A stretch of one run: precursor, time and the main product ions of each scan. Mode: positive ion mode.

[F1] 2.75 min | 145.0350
122.0191 100
84.9597 13
97.0075 8
121.9661 7
117.0698 5

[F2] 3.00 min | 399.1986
399.1993 100
259.0807 52
199.9891 10
228.0646 9
91.9132 9
119.8599 9
317.0898 8
87.8758 8

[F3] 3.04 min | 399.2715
399.2723 100
346.9642 5
396.3917 4
140.9099 4
73.8763 4
242.1414 4
61.9321 4

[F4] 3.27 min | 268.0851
245.0691 100
227.0587 42
263.0804 29
121.9494 7
232.1375 6
156.0760 6
204.8750 5
165.9265 5
67.0303 5
88.9164 5
84.8816 5
66.8905 5

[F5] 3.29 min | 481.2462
253.1113 100
110.0712 44
298.1084 43
123.0786 8
163.0982 7
267.1670 6
252.1071 5
97.0800 5
259.2084 5
104.0235 5

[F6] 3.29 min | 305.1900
180.1016 100
166.0864 15
245.1661 7
302.0242 4
138.0914 4
149.1571 4
181.1036 4
55.0546 4
126.0911 3

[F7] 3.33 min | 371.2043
371.2020 100
167.8927 7
220.1397 7
348.3453 7
64.9669 6
68.9160 5

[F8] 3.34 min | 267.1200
267.1199 100
241.1116 21
259.1210 20
95.0861 7
179.1068 5
73.0332 5
78.8766 4

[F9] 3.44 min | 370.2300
370.2270 100
342.1989 4
202.2359 3
115.0194 3
57.0233 3
57.0022 3

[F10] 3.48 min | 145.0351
122.0191 100
84.9597 12
97.0075 8
121.9660 7
117.0698 4

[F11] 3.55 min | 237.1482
237.1465 100
177.1270 92
191.1424 53
95.0853 45
93.0698 26
107.0491 21
69.0703 21
91.0540 21
159.1166 20
121.0646 19
79.0545 19
219.1377 17
81.0700 17
95.0491 16
109.1010 16
109.0641 15
131.0849 14
67.0543 14

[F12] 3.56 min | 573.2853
132.0840 100
84.0808 27
387.2062 26
288.1387 17
268.8238 5
174.7939 4
524.8331 4
55.9162 3

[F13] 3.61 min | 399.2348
399.2296 100
147.8910 3
389.4048 3
353.0659 3
116.9924 3
76.8999 2

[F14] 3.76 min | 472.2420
180.1016 100
303.1690 23
347.1600 22
124.0759 4

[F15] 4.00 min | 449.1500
351.1838 100
333.1740 62
369.1953 42
136.0617 16
309.1560 8
337.9933 8
279.7890 8
168.1540 7
183.9333 7
71.0404 6
113.0204 6
86.0377 6
51.0786 5
53.9833 5

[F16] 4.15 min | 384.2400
384.2394 100
191.2131 10
60.0095 9
66.9752 8
63.9319 8
52.0717 8

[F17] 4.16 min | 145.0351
122.0190 100
84.9596 13
121.9659 12
97.0074 8
117.0695 6
104.0086 4

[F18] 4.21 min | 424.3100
371.2580 100
353.2485 43
372.2576 9
173.1335 9
335.2392 8
320.0067 7
307.7254 6
81.0700 6
69.0754 6

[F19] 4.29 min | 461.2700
461.2718 100
389.2507 99
271.2046 74
253.1949 40
189.0952 8
109.1224 7
280.3411 7
450.3864 7
126.0218 7
93.0692 6
60.0160 6
128.1521 6
59.0343 6

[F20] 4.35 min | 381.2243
381.2237 100
145.0062 11
170.9855 2
153.9483 1
71.0810 1

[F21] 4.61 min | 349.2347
349.2333 100
177.2272 4
61.0306 4
91.9118 4
153.9447 4
99.0517 3
77.8743 3

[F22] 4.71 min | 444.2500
138.0913 100
251.1749 63
444.2535 37
122.0594 33
116.0527 22
207.1493 19
140.1064 16
279.1690 16
88.0212 6
235.1438 6
212.1282 4

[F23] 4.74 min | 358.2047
335.1885 100
317.1779 49
353.1998 14
336.1911 9

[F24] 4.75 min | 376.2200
335.1889 100
317.1787 41
353.1977 28
376.2160 11
336.1925 10
221.1111 9
109.1004 8

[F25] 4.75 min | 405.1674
62.9821 100
323.1952 48
341.2061 34
405.1681 19
126.9433 8
139.1364 6
241.1549 5
146.1879 5
83.0036 5
125.9368 5
95.9339 5
180.8637 5

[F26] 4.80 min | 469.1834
142.9384 100
349.2355 44
469.1854 29
143.8400 8
276.8611 8
55.0180 7
265.8237 7
65.9636 6
52.9867 5

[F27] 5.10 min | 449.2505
449.2496 100
431.2376 63
306.1688 8
219.0865 8
167.0879 7
276.0851 7
161.1311 7

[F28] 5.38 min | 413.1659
367.2154 100
335.1886 64
317.1780 33
353.2002 17
349.2046 10
56.9652 8
319.1947 6
214.0768 5
403.1072 5
206.8713 5
134.1283 4
79.0792 4

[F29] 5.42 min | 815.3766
419.1823 100
355.2215 42
62.9820 38
323.1934 28
126.9437 6
684.7977 4
95.0435 4
331.2249 4
379.8040 4
262.7751 4
142.9520 4
245.2650 3
74.9478 3

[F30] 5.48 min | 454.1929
367.2148 100
335.1881 29
353.1990 12
422.4707 10
341.0806 10
392.7726 9
401.9578 8

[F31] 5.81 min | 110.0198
87.0040 100
77.9988 17
96.0091 8
72.9373 7
90.9476 4
67.0545 4

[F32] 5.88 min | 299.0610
299.0613 100
283.0294 12
281.0498 8

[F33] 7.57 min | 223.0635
223.0635 100
197.0665 22
210.8474 18
61.0558 17

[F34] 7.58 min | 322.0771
299.0609 100
281.0509 15
283.0305 14
300.0608 9
268.1545 4
228.7785 3
184.9389 3
192.9576 3

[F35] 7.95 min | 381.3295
381.3292 100
129.0478 11
145.0424 11
363.3182 8
361.3134 7
232.2182 6
148.1575 6
151.8446 6
51.0521 6

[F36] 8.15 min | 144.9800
121.9660 100
62.9294 20
103.9554 12

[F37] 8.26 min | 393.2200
329.1774 100
347.1873 32
309.1502 31
327.1611 21
307.1350 10
311.1660 10
330.1811 9
170.0018 6
237.1953 6
141.9588 5
74.0756 5
136.0906 5
50.0587 4

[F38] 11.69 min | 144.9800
121.9659 100
62.9294 20
103.9554 10

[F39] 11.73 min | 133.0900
64.9275 100
123.9641 80
89.0599 40
89.0022 31
62.9294 11
124.0751 9
73.9576 9
88.0736 7
73.0982 7
90.0006 6

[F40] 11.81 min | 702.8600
226.9512 100
158.9640 52
90.9766 46
362.9253 18
226.9297 5
133.0759 4
440.2511 4
414.8605 4
265.3156 3
91.9136 3
220.1953 3
216.9227 3
277.8103 3

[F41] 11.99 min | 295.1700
295.1664 100
254.1398 45
237.1137 14
278.1380 10
272.8553 9
172.0866 9
218.8682 9
253.8803 8
83.9175 8
84.9599 7
180.8498 6

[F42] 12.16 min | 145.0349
122.0191 100
121.9661 45
84.9597 10
62.9294 9
97.0076 8
103.9555 4
104.0085 3

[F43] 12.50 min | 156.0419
156.0420 100
113.9636 99
72.9373 75
131.9741 44
90.9476 39
115.9639 30
142.9666 20
74.0966 19
114.9659 17
130.0627 15
102.9482 12
132.9587 8
140.9507 7
133.9745 6
74.9378 5
73.9377 4
108.9581 4
132.9772 4

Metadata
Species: Mus musculus
Acquired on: Q Exactive
Preparation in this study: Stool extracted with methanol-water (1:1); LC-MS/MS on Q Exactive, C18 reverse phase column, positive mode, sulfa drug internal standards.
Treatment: MV
Material: stool
Method: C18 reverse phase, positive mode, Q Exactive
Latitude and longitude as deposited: 42.06 N, 87.67 W
Time: surgery
Extract: methanol-water (1:1)
Strain: C57BL/6N
Sleep: sleep deprivation
Study: ONR Primary - Stool
Repository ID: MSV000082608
